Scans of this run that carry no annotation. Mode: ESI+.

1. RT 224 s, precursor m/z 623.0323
```
289.929; 5.7
290.913; 3.7
329.947; 3.6
331.943; 10.3
351.950; 7.3
353.946; 3.9
393.963; 18.4
413.971; 12.9
415.967; 12.3
455.983; 15.5
457.978; 4.4
475.990; 20.0
477.985; 32.2
540.004; 83.5
541.006; 9.9
558.015; 26.2
623.032; 100.0
```

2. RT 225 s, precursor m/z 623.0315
```
289.931; 5.6
291.925; 4.3
331.942; 8.5
333.938; 3.8
351.950; 6.0
353.947; 3.8
393.963; 17.6
395.960; 3.8
413.969; 10.8
415.965; 10.9
455.983; 17.7
457.979; 4.5
475.989; 18.1
477.985; 31.3
540.004; 84.0
541.007; 9.8
558.015; 26.9
623.031; 100.0
```

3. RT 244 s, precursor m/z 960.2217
```
226.933; 11.3
339.181; 39.5
340.184; 11.5
341.196; 18.0
357.196; 7.6
359.201; 5.1
644.012; 100.0
646.018; 9.2
```

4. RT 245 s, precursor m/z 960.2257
```
226.932; 10.7
319.194; 5.5
339.184; 54.2
340.186; 21.2
341.194; 26.2
357.192; 11.3
622.054; 6.6
644.012; 100.0
645.016; 16.4
```

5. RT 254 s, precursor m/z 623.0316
```
289.930; 4.8
331.944; 8.4
351.950; 7.3
373.955; 3.6
393.963; 19.0
413.970; 10.6
415.965; 10.4
455.982; 16.7
457.977; 4.8
475.990; 17.7
477.985; 30.5
540.003; 78.9
541.009; 9.5
558.014; 24.8
623.032; 100.0
```

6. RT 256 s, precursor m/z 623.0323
```
289.930; 6.1
290.916; 3.9
329.948; 4.3
331.943; 11.6
351.950; 8.0
353.945; 4.2
373.956; 3.8
393.963; 19.1
413.971; 12.1
415.964; 11.7
455.983; 16.9
457.981; 6.1
475.990; 20.4
477.985; 30.9
478.982; 4.7
540.005; 83.2
541.007; 9.7
558.015; 28.7
623.032; 100.0
```

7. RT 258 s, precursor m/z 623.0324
```
289.930; 4.9
329.948; 3.7
331.943; 9.3
333.939; 4.4
351.951; 7.9
353.946; 4.3
373.956; 3.7
393.963; 20.2
395.958; 3.9
413.970; 11.4
415.966; 11.5
455.982; 16.9
457.980; 4.9
475.990; 19.2
477.985; 31.5
478.985; 3.9
540.003; 89.2
541.007; 9.3
558.016; 28.2
623.032; 100.0
```

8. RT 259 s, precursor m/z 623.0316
```
269.922; 3.5
289.929; 4.6
331.943; 8.3
333.940; 3.5
351.950; 6.5
353.947; 3.6
393.963; 16.5
413.971; 11.0
415.965; 11.0
455.983; 15.1
457.978; 4.9
475.988; 17.2
477.985; 31.9
478.986; 3.8
540.004; 74.2
541.007; 9.1
558.014; 25.5
623.032; 100.0
```

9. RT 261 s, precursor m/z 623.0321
```
289.929; 4.9
331.942; 9.2
351.948; 6.4
393.963; 16.1
413.971; 11.6
415.965; 8.7
455.982; 14.3
457.979; 4.8
475.989; 15.9
477.986; 28.9
478.983; 3.6
540.004; 80.1
541.007; 9.6
558.015; 24.1
623.032; 100.0
```

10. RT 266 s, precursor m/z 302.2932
```
70.026; 3.8
88.042; 6.1
106.056; 6.6
107.060; 2.9
117.046; 2.8
133.075; 3.3
148.985; 3.4
159.091; 3.6
161.070; 3.3
175.128; 3.0
184.930; 2.8
188.897; 2.9
190.924; 3.0
196.877; 3.6
206.911; 4.3
214.904; 3.3
215.161; 2.9
225.028; 5.2
284.281; 25.5
302.293; 100.0
```

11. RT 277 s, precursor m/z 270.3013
```
102.096; 1.9
184.188; 2.8
186.200; 29.8
186.927; 1.3
187.200; 3.6
224.911; 1.4
270.301; 100.0
```

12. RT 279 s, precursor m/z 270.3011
```
102.096; 4.5
160.899; 1.2
184.185; 3.3
186.200; 28.0
187.203; 3.6
270.301; 100.0
```

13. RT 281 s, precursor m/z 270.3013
```
85.068; 1.6
102.097; 2.1
184.184; 4.1
186.201; 33.2
187.205; 3.5
270.301; 100.0
```

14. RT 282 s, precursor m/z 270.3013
```
100.081; 2.6
102.057; 1.3
102.097; 2.4
114.888; 1.6
132.901; 1.4
150.912; 1.3
158.167; 1.4
160.903; 1.7
184.185; 4.5
185.107; 1.6
186.201; 30.7
187.205; 4.3
211.131; 1.3
270.301; 100.0
```

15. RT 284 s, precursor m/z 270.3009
```
84.926; 2.1
102.095; 5.8
144.902; 2.3
160.901; 2.7
168.989; 1.9
176.918; 1.9
178.910; 2.3
184.183; 2.6
186.201; 27.8
187.203; 6.2
224.920; 4.5
226.237; 2.1
270.301; 100.0
```

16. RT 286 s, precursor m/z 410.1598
```
278.001; 8.7
296.018; 7.4
319.064; 4.9
351.122; 29.9
369.132; 34.2
370.133; 6.8
378.140; 16.5
383.092; 5.4
387.145; 54.5
388.153; 12.3
393.091; 5.0
396.146; 5.7
405.154; 100.0
406.158; 27.4
```

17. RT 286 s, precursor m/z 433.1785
```
351.120; 32.5
352.124; 7.4
369.132; 38.0
370.137; 5.9
387.144; 72.1
388.149; 11.8
405.155; 100.0
406.158; 22.5
407.154; 7.1
423.166; 39.2
424.168; 10.9
```

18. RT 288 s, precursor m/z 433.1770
```
277.997; 9.8
351.120; 28.8
352.123; 6.8
369.131; 33.9
370.129; 7.6
387.143; 45.5
388.147; 5.1
389.141; 4.9
405.155; 100.0
406.160; 15.0
407.156; 9.0
423.168; 33.0
424.176; 8.8
```

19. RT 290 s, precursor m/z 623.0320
```
269.922; 3.7
287.935; 4.0
289.930; 5.6
290.913; 4.3
331.943; 10.1
333.940; 3.8
351.951; 8.6
353.946; 3.7
373.956; 4.5
393.962; 16.5
413.970; 12.3
415.966; 11.5
455.983; 15.2
457.978; 5.2
475.988; 19.0
477.985; 32.2
540.004; 85.6
541.007; 10.0
558.015; 23.9
559.018; 3.6
623.032; 100.0
```

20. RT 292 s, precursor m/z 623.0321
```
269.924; 3.7
289.930; 4.7
331.944; 9.2
351.950; 6.5
353.945; 3.8
373.956; 4.1
393.964; 19.2
413.969; 12.6
415.966; 10.4
455.982; 15.2
457.978; 5.4
475.990; 19.2
477.985; 31.9
540.004; 87.2
541.006; 10.6
558.015; 24.7
623.032; 100.0
```

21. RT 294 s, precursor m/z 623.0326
```
289.931; 5.3
331.944; 9.0
351.950; 7.5
353.945; 4.9
393.963; 18.9
413.971; 10.3
415.966; 10.8
455.982; 17.9
457.978; 4.5
475.990; 17.5
477.985; 34.1
540.003; 80.7
541.007; 8.4
558.015; 27.1
623.032; 100.0
```

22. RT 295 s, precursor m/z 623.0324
```
289.930; 5.2
331.942; 8.5
351.949; 6.5
353.947; 3.9
393.964; 18.2
413.970; 9.5
415.966; 10.3
455.982; 14.5
457.978; 4.6
475.990; 16.6
477.985; 30.2
540.004; 78.7
541.007; 8.1
558.015; 24.2
623.032; 100.0
```

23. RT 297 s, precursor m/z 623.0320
```
269.922; 3.7
289.930; 5.7
331.943; 8.4
351.950; 5.7
353.946; 4.0
393.963; 18.7
413.971; 13.1
415.966; 11.9
455.982; 16.2
457.977; 5.7
475.989; 16.6
477.985; 31.6
478.987; 4.1
540.004; 82.5
541.007; 9.6
558.015; 29.1
559.017; 3.5
623.032; 100.0
```

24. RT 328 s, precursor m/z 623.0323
```
289.930; 6.1
331.943; 9.9
351.950; 6.1
393.963; 18.0
413.971; 11.0
415.966; 11.5
455.983; 17.6
457.978; 4.7
475.990; 19.5
477.985; 31.5
540.004; 86.5
541.006; 9.6
558.016; 27.5
623.032; 100.0
```

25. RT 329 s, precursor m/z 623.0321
```
125.964; 3.6
289.930; 5.0
331.942; 9.6
351.950; 6.7
353.948; 3.7
393.964; 17.2
395.958; 3.7
413.970; 10.9
415.967; 10.9
455.982; 15.8
457.980; 4.0
475.989; 16.8
477.985; 32.9
540.004; 85.0
541.007; 9.4
558.015; 26.7
623.032; 100.0
```

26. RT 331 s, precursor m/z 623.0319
```
269.922; 4.0
289.930; 6.1
331.943; 10.7
351.951; 6.8
373.956; 4.1
393.963; 18.8
413.970; 10.6
415.967; 10.5
455.982; 17.9
457.979; 5.1
475.990; 19.9
477.985; 31.5
540.004; 82.5
541.006; 8.3
558.016; 27.2
623.032; 100.0
```

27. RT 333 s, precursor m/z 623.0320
```
269.922; 3.8
289.930; 6.2
331.944; 10.7
351.951; 7.0
353.946; 4.9
393.963; 20.1
395.961; 4.1
413.970; 12.4
415.967; 13.9
455.982; 18.7
457.977; 4.6
475.989; 18.7
477.984; 33.5
540.004; 85.5
541.006; 9.1
558.015; 30.2
559.016; 4.3
623.032; 100.0
```

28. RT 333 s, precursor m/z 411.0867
```
158.906; 2.2
188.898; 2.6
189.899; 3.1
298.018; 2.2
332.123; 2.3
411.087; 100.0
```

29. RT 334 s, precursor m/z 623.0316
```
125.963; 3.9
269.923; 4.7
289.931; 5.8
290.914; 4.3
329.947; 3.8
331.943; 10.1
333.939; 3.9
351.951; 8.4
353.947; 3.8
373.955; 4.1
393.963; 16.9
413.971; 11.4
415.966; 12.3
455.984; 15.9
457.979; 5.4
475.989; 18.7
477.986; 35.7
478.984; 4.0
540.005; 88.5
541.009; 9.3
558.016; 29.8
623.032; 100.0
```

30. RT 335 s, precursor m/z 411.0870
```
158.904; 3.8
215.000; 3.7
326.872; 3.8
376.183; 3.7
411.085; 100.0
```

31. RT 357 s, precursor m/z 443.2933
```
90.944; 3.2
188.900; 2.7
328.874; 3.2
354.924; 2.6
385.284; 16.7
386.297; 3.4
443.291; 100.0
```

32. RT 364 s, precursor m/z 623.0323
```
269.922; 4.0
287.936; 3.8
289.930; 6.5
290.913; 4.1
291.926; 4.4
331.943; 11.2
351.950; 7.8
393.963; 20.0
395.961; 5.1
413.970; 14.3
415.966; 13.0
455.983; 18.8
457.979; 6.0
475.990; 22.2
477.985; 35.6
478.989; 4.5
540.003; 91.2
541.007; 9.4
558.015; 28.1
623.032; 100.0
```

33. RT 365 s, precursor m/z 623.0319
```
269.922; 5.1
289.931; 5.8
331.944; 7.0
351.950; 7.3
393.963; 16.8
413.970; 9.2
415.967; 11.1
455.983; 16.4
457.979; 5.0
475.989; 16.9
477.985; 30.1
540.004; 78.4
541.007; 9.4
558.015; 28.5
623.032; 100.0
```

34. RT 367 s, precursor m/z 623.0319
```
289.930; 4.8
290.914; 4.4
291.925; 4.5
331.943; 9.3
351.949; 8.3
353.946; 3.6
373.957; 4.1
393.963; 18.6
395.959; 3.9
413.970; 9.8
415.966; 12.3
455.983; 15.0
457.979; 4.3
475.990; 17.4
477.986; 31.1
478.983; 3.9
540.004; 80.4
541.006; 8.0
558.015; 26.9
623.032; 100.0
```

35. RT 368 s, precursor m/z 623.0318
```
269.923; 4.4
274.919; 3.7
287.935; 4.3
289.930; 5.2
290.915; 3.5
331.943; 10.1
333.939; 3.7
351.951; 6.5
353.946; 3.9
373.957; 4.0
393.963; 18.4
413.971; 13.0
415.966; 11.2
455.982; 16.6
457.978; 4.9
475.988; 18.1
477.986; 34.3
478.986; 4.4
540.003; 81.6
541.005; 9.9
558.014; 27.3
623.032; 100.0
```

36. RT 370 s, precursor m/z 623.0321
```
289.930; 6.1
331.943; 8.7
351.950; 7.6
353.946; 4.1
373.956; 3.8
393.964; 17.5
413.969; 10.7
415.966; 10.7
455.982; 16.3
457.980; 4.3
475.990; 17.2
477.985; 32.4
478.982; 3.6
540.004; 78.7
541.006; 8.7
558.016; 28.8
623.032; 100.0
```

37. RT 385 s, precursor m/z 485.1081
```
90.943; 0.7
485.108; 100.0
```

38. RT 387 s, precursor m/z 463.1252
```
73.010; 10.5
91.022; 4.0
149.017; 7.9
167.031; 6.3
207.011; 21.4
208.996; 4.9
209.009; 6.5
223.046; 49.1
224.045; 10.5
225.025; 90.0
226.024; 24.2
227.021; 11.8
265.005; 4.2
266.985; 10.2
281.035; 26.4
282.036; 12.0
283.023; 8.7
284.019; 7.2
284.995; 16.2
285.998; 6.3
297.067; 5.9
299.049; 100.0
300.049; 23.9
301.047; 14.9
355.060; 16.0
```

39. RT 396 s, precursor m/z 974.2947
```
353.257; 100.0
354.260; 21.0
355.262; 5.1
643.916; 4.9
644.009; 43.5
645.017; 10.3
```

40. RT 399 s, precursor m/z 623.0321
```
287.933; 3.9
289.930; 5.8
290.915; 3.7
331.942; 9.7
351.951; 7.7
353.947; 4.0
393.963; 20.4
413.970; 12.7
415.966; 11.0
455.983; 17.3
457.978; 7.2
475.988; 19.2
477.985; 33.1
478.985; 3.7
540.004; 87.0
541.008; 8.6
558.016; 27.7
623.032; 100.0
```

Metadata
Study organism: Rivulariaceae
Acquired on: maXis
Sample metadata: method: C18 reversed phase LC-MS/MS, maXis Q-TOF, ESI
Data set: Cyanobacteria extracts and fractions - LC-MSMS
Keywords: Rivulariaceae, Cyanobacteria
